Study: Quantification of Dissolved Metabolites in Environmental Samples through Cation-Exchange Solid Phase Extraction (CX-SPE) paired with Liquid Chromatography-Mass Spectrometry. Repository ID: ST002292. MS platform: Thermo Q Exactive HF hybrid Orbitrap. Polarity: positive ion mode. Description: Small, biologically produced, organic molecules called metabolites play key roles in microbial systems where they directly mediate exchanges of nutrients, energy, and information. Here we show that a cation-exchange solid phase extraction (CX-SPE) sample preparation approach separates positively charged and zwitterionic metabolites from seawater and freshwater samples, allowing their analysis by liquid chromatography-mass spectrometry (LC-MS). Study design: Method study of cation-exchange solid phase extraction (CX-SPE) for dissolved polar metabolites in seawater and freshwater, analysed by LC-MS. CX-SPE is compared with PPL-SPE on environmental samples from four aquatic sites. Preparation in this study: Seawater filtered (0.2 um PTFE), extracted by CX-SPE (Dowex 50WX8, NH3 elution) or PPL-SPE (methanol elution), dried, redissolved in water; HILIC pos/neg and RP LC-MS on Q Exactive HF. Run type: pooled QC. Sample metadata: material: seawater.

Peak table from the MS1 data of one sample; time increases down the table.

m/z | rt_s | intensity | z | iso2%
315.158 | 449 | 2.3e4 | - | -
371.229 | 449 | 2.1e4 | - | -
227.662 | 449 | 2.1e4 | - | -
216.096 | 449 | 2.1e4 | - | -
181.097 | 450 | 2.9e4 | - | -
412.993 | 450 | 2.4e4 | - | -
252.940 | 450 | 2.2e4 | - | -
104.107 | 450 | 1.9e4 | - | -
318.301 | 451 | 2.6e4 | - | -
163.001 | 452 | 5.3e4 | - | -
340.123 | 452 | 5.1e4 | - | -
438.179 | 452 | 4.5e4 | - | -
371.092 | 452 | 4.4e4 | - | -
227.657 | 452 | 3.7e4 | - | -
123.081 | 452 | 3.4e4 | - | -
184.170 | 452 | 2.9e4 | - | -
195.113 | 452 | 2.7e4 | - | -
187.127 | 453 | 1.2e5 | - | -
193.095 | 453 | 1.0e5 | - | -
578.275 | 453 | 8.4e4 | - | -
489.046 | 453 | 7.2e4 | - | -
104.969 | 453 | 5.3e4 | - | -
329.280 | 453 | 4.2e4 | - | -
368.600 | 453 | 3.5e4 | - | -
453.190 | 453 | 3.5e4 | - | -
181.191 | 453 | 2.6e4 | - | -
403.234 | 453 | 2.4e4 | - | -
196.097 | 453 | 2.4e4 | - | -
233.915 | 453 | 2.4e4 | - | -
98.985 | 453 | 2.1e4 | - | -
82.049 | 453 | 1.9e4 | - | -
349.994 | 453 | 1.9e4 | - | -
461.139 | 454 | 8.7e4 | - | -
106.948 | 454 | 4.3e4 | - | -
180.832 | 454 | 3.0e4 | - | -
226.211 | 454 | 2.8e4 | - | -
153.077 | 454 | 2.4e4 | - | -
298.176 | 454 | 2.3e4 | - | -
379.172 | 454 | 2.2e4 | - | -
126.086 | 454 | 2.2e4 | - | -
100.937 | 455 | 1.3e5 | - | -
80.948 | 455 | 6.1e4 | - | -
445.667 | 455 | 5.5e4 | - | -
146.081 | 455 | 5.1e4 | - | -
82.946 | 455 | 3.0e4 | - | -
134.071 | 455 | 2.9e4 | - | -
137.107 | 455 | 2.8e4 | - | -
466.991 | 455 | 2.7e4 | - | -
160.108 | 455 | 2.1e4 | - | -
108.056 | 455 | 2.1e4 | - | -
237.058 | 456 | 1.1e5 | - | -
150.965 | 456 | 5.8e4 | - | -
104.969 | 456 | 5.6e4 | - | -
464.993 | 456 | 4.2e4 | - | -
168.063 | 456 | 3.9e4 | - | -
90.917 | 456 | 3.9e4 | - | -
579.688 | 456 | 3.6e4 | - | -
141.963 | 456 | 2.9e4 | - | -
273.148 | 456 | 2.8e4 | - | -
136.019 | 456 | 2.4e4 | - | -
150.091 | 456 | 2.3e4 | - | -
399.972 | 456 | 2.3e4 | - | -
91.042 | 456 | 2.2e4 | - | -
297.160 | 456 | 2.2e4 | - | -
180.784 | 456 | 2.2e4 | - | -
115.051 | 456 | 1.7e4 | - | -
165.988 | 457 | 1.4e5 | - | -
115.948 | 457 | 1.3e5 | - | -
180.382 | 457 | 9.9e4 | - | -
181.644 | 457 | 8.9e4 | - | -
136.994 | 457 | 5.1e4 | - | -
135.011 | 457 | 4.0e4 | - | -
202.993 | 457 | 3.1e4 | - | -
278.903 | 457 | 2.8e4 | - | -
85.040 | 457 | 2.5e4 | - | -
132.056 | 457 | 2.4e4 | - | -
235.108 | 457 | 2.2e4 | - | -
153.102 | 457 | 2.2e4 | - | -
105.045 | 458 | 1.2e5 | - | -
503.124 | 458 | 1.1e5 | 1 | -
467.147 | 458 | 6.4e4 | - | -
206.128 | 458 | 5.0e4 | - | -
410.184 | 458 | 3.5e4 | - | -
352.047 | 458 | 2.9e4 | - | -
112.040 | 458 | 2.8e4 | - | -
314.018 | 458 | 2.4e4 | - | -
475.143 | 459 | 4.6e4 | - | -
524.216 | 459 | 4.2e4 | - | -
109.040 | 459 | 3.7e4 | - | -
238.061 | 459 | 3.4e4 | - | -
564.259 | 459 | 3.1e4 | - | -
170.100 | 459 | 2.6e4 | - | -
512.504 | 459 | 2.3e4 | - | -
141.102 | 459 | 1.9e4 | - | -
656.254 | 460 | 8.3e4 | 1 | -
98.061 | 460 | 2.9e4 | - | -
579.278 | 460 | 2.7e4 | - | -
139.098 | 460 | 2.1e4 | - | -
98.097 | 460 | 1.9e4 | - | -
276.108 | 461 | 1.2e5 | - | -
141.066 | 461 | 9.0e4 | - | -
135.055 | 461 | 3.3e4 | - | -
391.190 | 461 | 3.1e4 | - | -
315.301 | 461 | 2.6e4 | - | -
109.102 | 461 | 2.2e4 | - | -
140.034 | 462 | 1.1e5 | - | -
252.049 | 462 | 6.5e4 | - | -
613.246 | 462 | 5.1e4 | - | -
275.104 | 462 | 4.0e4 | - | -
228.233 | 462 | 3.6e4 | - | -
261.121 | 462 | 2.4e4 | - | -
195.113 | 462 | 2.0e4 | - | -
126.086 | 462 | 2.0e4 | - | -
107.071 | 463 | 3.3e4 | - | -
100.087 | 463 | 2.3e4 | - | -
95.050 | 463 | 2.2e4 | - | -
523.232 | 463 | 2.2e4 | - | -
157.134 | 463 | 1.9e4 | - | -
294.118 | 464 | 9.3e4 | - | -
127.050 | 464 | 6.4e4 | - | -
62.073 | 464 | 4.1e4 | - | -
527.188 | 464 | 3.7e4 | - | -
173.092 | 464 | 2.6e4 | - | -
98.985 | 464 | 2.5e4 | - | -
245.150 | 464 | 2.3e4 | - | -
180.160 | 465 | 2.9e4 | - | -
123.103 | 465 | 1.3e5 | - | -
119.084 | 465 | 9.1e4 | - | -
126.105 | 465 | 5.5e4 | - | -
85.029 | 465 | 5.5e4 | - | -
232.062 | 465 | 4.3e4 | - | -
449.338 | 465 | 3.8e4 | - | -
437.611 | 465 | 3.2e4 | - | -
126.055 | 465 | 2.5e4 | - | -
144.081 | 465 | 2.4e4 | - | -
184.108 | 465 | 2.0e4 | - | -
105.045 | 467 | 1.3e5 | - | -
291.112 | 467 | 1.2e5 | - | -
316.101 | 467 | 9.0e4 | - | -
641.146 | 467 | 6.8e4 | - | -
431.287 | 467 | 3.6e4 | - | -
277.199 | 467 | 3.3e4 | - | -
218.970 | 467 | 8.9e4 | - | -
430.058 | 467 | 8.3e4 | - | -
391.190 | 467 | 3.3e4 | - | -
146.060 | 467 | 3.2e4 | - | -
115.123 | 467 | 2.7e4 | - | -
313.143 | 467 | 2.7e4 | - | -
269.035 | 467 | 2.4e4 | - | -
572.135 | 467 | 2.4e4 | - | -
259.997 | 467 | 2.2e4 | - | -
245.096 | 467 | 2.1e4 | - | -
117.755 | 467 | 2.1e4 | - | -
127.062 | 467 | 2.1e4 | - | -
68.050 | 467 | 1.9e4 | - | -
196.027 | 467 | 1.9e4 | - | -
379.172 | 467 | 1.8e4 | - | -
140.107 | 467 | 1.7e4 | - | -
543.156 | 468 | 4.1e4 | - | -
373.234 | 468 | 3.4e4 | - | -
185.067 | 468 | 3.2e4 | - | -
159.092 | 468 | 3.0e4 | - | -
251.223 | 468 | 2.7e4 | - | -
411.261 | 468 | 2.6e4 | - | -
208.133 | 468 | 2.3e4 | - | -
372.961 | 468 | 2.2e4 | - | -
142.123 | 468 | 1.9e4 | - | -
92.071 | 468 | 1.7e4 | - | -
477.226 | 469 | 1.9e4 | - | -
168.066 | 470 | 2.5e4 | - | -
616.264 | 470 | 2.2e4 | - | -
113.060 | 470 | 2.2e4 | - | -
185.165 | 470 | 2.0e4 | - | -
123.081 | 470 | 1.9e4 | - | -
166.059 | 471 | 4.8e4 | - | -
136.971 | 471 | 2.2e4 | - | -
250.942 | 471 | 2.0e4 | - | -
103.956 | 471 | 2.0e4 | - | -
279.159 | 471 | 1.8e4 | - | -
105.045 | 472 | 1.1e5 | - | -
94.053 | 472 | 2.4e4 | - | -
226.211 | 472 | 2.2e4 | - | -
229.199 | 472 | 1.9e4 | - | -
298.176 | 472 | 1.9e4 | - | -
243.134 | 472 | 1.9e4 | - | -
297.160 | 472 | 1.8e4 | - | -
659.288 | 472 | 1.6e4 | - | -
102.055 | 473 | 2.6e4 | - | -
121.029 | 473 | 2.4e4 | - | -
138.969 | 473 | 2.3e4 | - | -
220.133 | 473 | 1.8e4 | - | -
186.222 | 474 | 2.5e4 | - | -
398.125 | 474 | 2.1e4 | - | -
318.300 | 474 | 1.8e4 | - | -
130.061 | 474 | 1.8e4 | - | -
179.118 | 474 | 1.7e4 | - | -
133.072 | 475 | 5.6e4 | - | -
166.108 | 476 | 9.8e4 | - | -
154.086 | 477 | 2.2e4 | - | -
170.081 | 478 | 2.0e4 | - | -
213.160 | 478 | 1.6e4 | - | -
100.051 | 479 | 3.6e4 | - | -
174.055 | 479 | 2.0e4 | - | -
128.071 | 479 | 1.9e4 | - | -
235.108 | 479 | 1.7e4 | - | -
266.124 | 480 | 8.3e4 | - | -
163.050 | 480 | 4.1e4 | - | -
141.034 | 480 | 3.1e4 | - | -
144.066 | 480 | 2.2e4 | - | -
235.913 | 480 | 1.9e4 | - | -
177.033 | 482 | 1.0e5 | - | -
268.155 | 482 | 1.8e4 | - | -
269.088 | 483 | 1.1e5 | - | -
327.141 | 483 | 9.7e4 | - | -
307.044 | 483 | 4.5e4 | - | -
93.138 | 483 | 2.2e4 | - | -
173.092 | 483 | 2.1e4 | - | -
115.051 | 483 | 1.8e4 | - | -
152.071 | 484 | 2.1e4 | - | -
295.058 | 484 | 1.9e4 | - | -
227.659 | 484 | 1.8e4 | - | -
252.025 | 484 | 1.6e4 | - | -
139.143 | 485 | 4.4e4 | - | -
502.158 | 486 | 3.5e4 | - | -
67.030 | 487 | 2.1e4 | - | -
80.050 | 488 | 1.3e5 | - | -
96.056 | 488 | 6.6e4 | - | -
112.062 | 488 | 6.4e4 | - | -
120.056 | 488 | 3.0e4 | - | -
144.081 | 488 | 2.5e4 | - | -
113.046 | 488 | 1.8e4 | - | -
368.601 | 489 | 3.3e4 | - | -
107.071 | 489 | 2.6e4 | - | -
153.102 | 489 | 2.4e4 | - | -
98.097 | 489 | 2.4e4 | - | -
474.646 | 489 | 2.4e4 | - | -
561.082 | 489 | 2.3e4 | - | -
358.162 | 489 | 2.2e4 | - | -
391.190 | 489 | 2.1e4 | - | -
148.112 | 489 | 2.0e4 | - | -
227.175 | 489 | 1.9e4 | - | -
319.055 | 489 | 1.7e4 | - | -
505.120 | 490 | 4.4e4 | - | -
181.033 | 490 | 4.0e4 | - | -
504.124 | 490 | 4.0e4 | - | -
181.097 | 490 | 3.2e4 | - | -
140.959 | 490 | 3.1e4 | - | -
237.076 | 490 | 2.8e4 | - | -
139.098 | 490 | 2.4e4 | - | -
82.946 | 490 | 2.3e4 | - | -
136.076 | 490 | 2.0e4 | - | -
114.055 | 490 | 1.8e4 | - | -
189.020 | 490 | 2.4e4 | - | -
98.985 | 490 | 2.1e4 | - | -
98.061 | 490 | 2.0e4 | - | -
247.166 | 490 | 1.9e4 | - | -
142.123 | 490 | 1.8e4 | - | -
102.034 | 490 | 1.8e4 | - | -
456.156 | 491 | 2.9e4 | - | -
580.687 | 491 | 2.6e4 | - | -
164.046 | 491 | 2.6e4 | - | -
208.170 | 491 | 2.2e4 | - | -
108.081 | 491 | 2.2e4 | - | -
91.042 | 491 | 2.1e4 | - | -
140.107 | 491 | 2.0e4 | - | -
371.229 | 491 | 2.0e4 | - | -
121.076 | 491 | 1.8e4 | - | -
151.033 | 491 | 1.6e4 | - | -
292.036 | 492 | 1.3e5 | - | -
447.159 | 492 | 1.2e5 | 1 | -
294.033 | 492 | 4.8e4 | - | -
174.124 | 492 | 3.1e4 | - | -
175.098 | 492 | 2.0e4 | - | -
474.145 | 493 | 5.8e4 | - | -
340.619 | 493 | 2.7e4 | - | -
579.688 | 493 | 2.5e4 | - | -
92.071 | 493 | 2.2e4 | - | -
252.144 | 493 | 1.8e4 | - | -
250.941 | 493 | 1.8e4 | - | -
244.134 | 493 | 1.7e4 | - | -
251.055 | 494 | 5.6e4 | - | -
126.078 | 494 | 3.4e4 | - | -
224.100 | 494 | 2.8e4 | - | -
78.956 | 494 | 2.8e4 | - | -
551.210 | 494 | 2.4e4 | - | -
590.064 | 494 | 2.0e4 | - | -
127.062 | 494 | 1.9e4 | - | -
164.107 | 494 | 1.9e4 | - | -
252.025 | 494 | 1.8e4 | - | -
109.102 | 494 | 1.7e4 | - | -
405.200 | 495 | 1.3e5 | - | -
178.108 | 495 | 7.1e4 | - | -
382.201 | 495 | 1.7e4 | - | -
93.045 | 496 | 9.7e4 | - | -
179.035 | 496 | 8.8e4 | - | -
160.108 | 496 | 6.2e4 | - | -
196.108 | 496 | 5.2e4 | - | -
112.040 | 496 | 3.7e4 | - | -
314.018 | 496 | 2.8e4 | - | -
158.097 | 496 | 1.9e4 | - | -
82.049 | 496 | 1.7e4 | - | -
464.993 | 497 | 3.5e4 | - | -
157.061 | 497 | 2.1e4 | - | -
140.047 | 497 | 2.0e4 | - | -
97.065 | 497 | 1.8e4 | - | -
421.049 | 497 | 1.6e4 | - | -
162.020 | 498 | 4.7e4 | - | -
95.086 | 498 | 2.9e4 | - | -
373.108 | 498 | 2.8e4 | - | -
278.903 | 498 | 2.5e4 | - | -
410.183 | 498 | 1.9e4 | - | -
126.086 | 498 | 1.9e4 | - | -
163.075 | 499 | 2.8e4 | - | -
137.107 | 500 | 2.4e4 | - | -
229.199 | 500 | 2.4e4 | - | -
135.044 | 500 | 2.3e4 | - | -
318.300 | 500 | 1.9e4 | - | -
392.672 | 500 | 1.8e4 | - | -
88.113 | 501 | 1.3e5 | - | -
150.113 | 501 | 1.8e4 | - | -
227.175 | 501 | 1.7e4 | - | -
105.045 | 502 | 1.1e5 | - | -
497.119 | 502 | 5.2e4 | - | -
496.120 | 502 | 4.6e4 | - | -
407.050 | 502 | 2.7e4 | - | -
401.248 | 502 | 2.5e4 | - | -
411.261 | 502 | 2.3e4 | - | -
115.123 | 502 | 2.2e4 | - | -
180.109 | 502 | 1.9e4 | - | -
148.112 | 502 | 1.7e4 | - | -
648.981 | 503 | 3.1e4 | - | -
92.071 | 503 | 2.0e4 | - | -
220.133 | 503 | 2.0e4 | - | -
279.159 | 503 | 1.9e4 | - | -
760.158 | 503 | 1.8e4 | - | -
244.134 | 503 | 1.8e4 | - | -
152.107 | 503 | 1.7e4 | - | -
245.150 | 504 | 1.8e4 | - | -
285.181 | 505 | 2.6e4 | - | -
198.149 | 505 | 2.3e4 | - | -
549.071 | 506 | 1.1e5 | - | -
441.889 | 506 | 3.6e4 | - | -
95.050 | 506 | 2.3e4 | - | -
198.037 | 506 | 2.3e4 | - | -
128.071 | 506 | 2.0e4 | - | -
94.053 | 506 | 1.9e4 | - | -
441.529 | 506 | 1.7e4 | - | -
547.073 | 507 | 1.1e5 | - | -
140.034 | 507 | 7.1e4 | - | -
132.066 | 507 | 2.8e4 | - | -
541.799 | 507 | 2.4e4 | - | -
600.025 | 507 | 2.4e4 | - | -
185.069 | 507 | 2.1e4 | - | -
164.107 | 507 | 2.1e4 | - | -
164.046 | 507 | 2.0e4 | - | -
175.098 | 507 | 1.8e4 | - | -
398.125 | 507 | 1.7e4 | - | -
439.891 | 508 | 7.2e4 | - | -
73.085 | 508 | 2.7e4 | - | -
115.051 | 508 | 1.7e4 | - | -
437.894 | 508 | 4.2e4 | - | -
315.158 | 508 | 3.8e4 | - | -
186.076 | 508 | 3.7e4 | - | -
391.574 | 508 | 2.8e4 | - | -
290.073 | 508 | 2.7e4 | - | -
543.797 | 508 | 2.4e4 | - | -
315.301 | 508 | 2.0e4 | - | -
650.980 | 509 | 6.5e4 | - | -
550.073 | 509 | 2.7e4 | - | -
354.051 | 509 | 2.5e4 | - | -
412.105 | 509 | 2.4e4 | - | -
754.886 | 509 | 2.2e4 | - | -
207.124 | 509 | 1.8e4 | - | -
195.113 | 509 | 1.7e4 | - | -
326.160 | 509 | 1.7e4 | - | -
243.134 | 509 | 1.7e4 | - | -
217.107 | 509 | 1.6e4 | - | -
438.179 | 509 | 1.6e4 | - | -
455.182 | 510 | 9.6e4 | 1 | -
119.090 | 510 | 6.7e4 | - | -
652.977 | 510 | 3.5e4 | - | -
174.113 | 510 | 2.1e4 | - | -
146.081 | 510 | 1.9e4 | - | -
139.098 | 510 | 1.7e4 | - | -
137.071 | 510 | 1.6e4 | - | -
105.045 | 511 | 1.0e5 | - | -
204.087 | 511 | 8.0e4 | - | -
548.073 | 511 | 4.9e4 | - | -
442.528 | 511 | 2.9e4 | - | -
390.576 | 511 | 2.6e4 | - | -
170.118 | 511 | 2.2e4 | - | -
131.045 | 511 | 2.1e4 | - | -
82.053 | 511 | 1.9e4 | - | -
232.137 | 511 | 1.8e4 | - | -
222.097 | 512 | 4.6e4 | - | -
133.064 | 512 | 3.1e4 | - | -
487.179 | 512 | 3.0e4 | - | -
185.092 | 512 | 2.7e4 | - | -
227.655 | 512 | 2.1e4 | - | -
144.066 | 512 | 2.0e4 | - | -
